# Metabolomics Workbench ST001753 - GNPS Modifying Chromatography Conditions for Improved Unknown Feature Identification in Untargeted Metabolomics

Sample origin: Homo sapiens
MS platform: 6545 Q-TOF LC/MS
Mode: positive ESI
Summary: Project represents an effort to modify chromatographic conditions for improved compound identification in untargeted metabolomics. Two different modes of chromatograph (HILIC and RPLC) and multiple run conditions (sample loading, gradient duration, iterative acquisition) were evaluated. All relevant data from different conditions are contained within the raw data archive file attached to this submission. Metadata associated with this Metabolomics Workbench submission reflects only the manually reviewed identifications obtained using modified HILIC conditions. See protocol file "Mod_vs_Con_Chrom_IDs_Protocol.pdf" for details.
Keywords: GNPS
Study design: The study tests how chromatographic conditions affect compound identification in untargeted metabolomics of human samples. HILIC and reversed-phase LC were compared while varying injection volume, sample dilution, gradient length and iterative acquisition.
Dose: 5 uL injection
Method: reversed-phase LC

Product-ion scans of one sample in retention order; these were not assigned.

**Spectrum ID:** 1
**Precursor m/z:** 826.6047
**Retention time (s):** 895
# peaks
85.0998 76; 86.0951 382; 146.9775 102
184.0719 958; 502.3337 96; 526.3154 106
528.3520 86; 531.3687 64; 544.3312 139
686.9116 78; 758.5139 63; 759.5180 133
768.5912 112; 775.5261 155; 783.5156 62
803.5804 66; 816.5776 357; 817.5795 141
818.5999 1000; 819.6208 535; 820.5963 104
821.6342 158

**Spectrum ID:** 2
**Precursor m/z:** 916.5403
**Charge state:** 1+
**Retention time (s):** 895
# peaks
69.0702 64; 256.0031 54; 285.9939 47
325.0026 39; 343.1851 39; 343.9788 51
449.3541 39; 506.3575 41; 507.3580 66
528.3433 68; 563.2756 39; 571.2545 39
618.5121 61; 689.4742 44; 691.4597 78
732.9410 51; 781.6159 106; 834.5963 119
848.5971 44; 870.5193 48; 872.5428 39
916.5353 1000

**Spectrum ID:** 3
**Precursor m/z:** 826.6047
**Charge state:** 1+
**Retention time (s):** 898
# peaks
184.0738 1000; 185.0730 106; 203.1784 153
375.2227 117; 502.3283 104; 544.3374 416
577.3364 112; 628.5910 144; 662.4356 116
676.5328 109; 694.9979 115; 741.0463 108
757.3561 106; 759.5227 118; 760.5757 143
775.5277 158; 808.5760 288; 816.5923 168
817.5930 223; 818.5975 478; 819.6370 950
822.5986 111

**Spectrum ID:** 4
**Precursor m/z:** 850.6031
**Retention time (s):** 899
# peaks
184.0731 56; 723.5491 90; 782.6191 1000
783.6253 101; 850.5918 187

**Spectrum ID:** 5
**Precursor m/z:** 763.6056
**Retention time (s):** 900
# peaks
46.0652 51; 184.0724 1000; 185.0774 193
186.0802 96; 763.6019 939

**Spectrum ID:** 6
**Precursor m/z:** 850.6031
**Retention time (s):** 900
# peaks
723.5504 40; 781.6140 63; 782.6203 1000
783.6151 65

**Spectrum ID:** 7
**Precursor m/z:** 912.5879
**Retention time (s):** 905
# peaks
183.1816 59; 278.9896 60; 305.9722 68
325.0023 229; 517.2601 94; 528.3364 67
595.4671 80; 603.3025 68; 670.3256 166
671.3405 83; 781.6133 84; 784.5775 61
785.5446 70; 834.6019 98; 844.6129 1000
845.6214 110; 854.3820 59; 866.5691 98
877.7211 159; 880.5240 181; 880.5659 59
881.5185 103

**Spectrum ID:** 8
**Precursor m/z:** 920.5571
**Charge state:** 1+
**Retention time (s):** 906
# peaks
64.9758 118; 104.1089 119; 286.9813 109
660.9026 253; 726.4987 136; 747.4854 101
748.5573 134; 759.5210 121; 782.6120 306
784.5776 1000; 785.5931 746; 818.6174 208
822.5840 143; 834.5926 119; 835.5961 105
852.5573 360; 852.7141 111; 866.5651 110
874.5517 168; 887.5984 118; 902.6966 166
920.5692 132

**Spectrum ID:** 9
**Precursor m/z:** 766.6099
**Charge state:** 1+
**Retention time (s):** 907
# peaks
64.9751 43; 146.9771 148; 184.0716 346
185.0759 188; 186.0813 110; 264.2631 80
275.0478 75; 321.1992 62; 337.2715 98
426.9439 76; 437.3075 141; 440.1860 111
473.8775 63; 561.5303 187; 583.5004 54
586.5879 134; 662.2133 64; 703.7612 50
707.4857 54; 708.4515 72; 753.5323 49
766.5997 1000

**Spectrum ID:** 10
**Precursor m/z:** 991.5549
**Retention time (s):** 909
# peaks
104.1061 166; 285.2190 114; 325.0000 184
632.5529 150; 673.3003 341; 674.3124 141
759.5389 194; 807.6224 184; 818.5923 597
819.6056 175; 823.6002 87; 844.6332 130
855.5640 105; 879.5858 295; 881.3763 127
887.5830 115; 891.5884 135; 904.5763 143
930.6085 144; 953.6996 113; 982.0590 120
991.5479 1000

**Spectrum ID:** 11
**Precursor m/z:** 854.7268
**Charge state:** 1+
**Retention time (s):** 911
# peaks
233.2192 39; 273.2171 34; 507.3602 35
510.7892 40; 530.2139 35; 566.8815 38
597.4918 43; 601.5135 44; 605.5438 56
622.2617 41; 630.6136 43; 655.5485 44
705.9599 102; 786.5750 32; 786.6097 38
807.6188 47; 810.5952 40; 818.5945 76
824.4517 49; 832.5912 82; 849.8423 42
854.7279 1000

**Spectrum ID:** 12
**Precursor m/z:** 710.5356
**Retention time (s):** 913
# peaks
288.9169 72; 342.2062 326; 371.3594 436
411.3346 368; 439.3768 473; 458.2868 414
458.8990 70; 465.9006 189; 467.4120 404
475.0060 332; 493.4163 678; 521.4592 891
641.4995 77; 642.5194 1000; 643.2716 241
643.3143 53; 665.4657 83; 667.1904 95
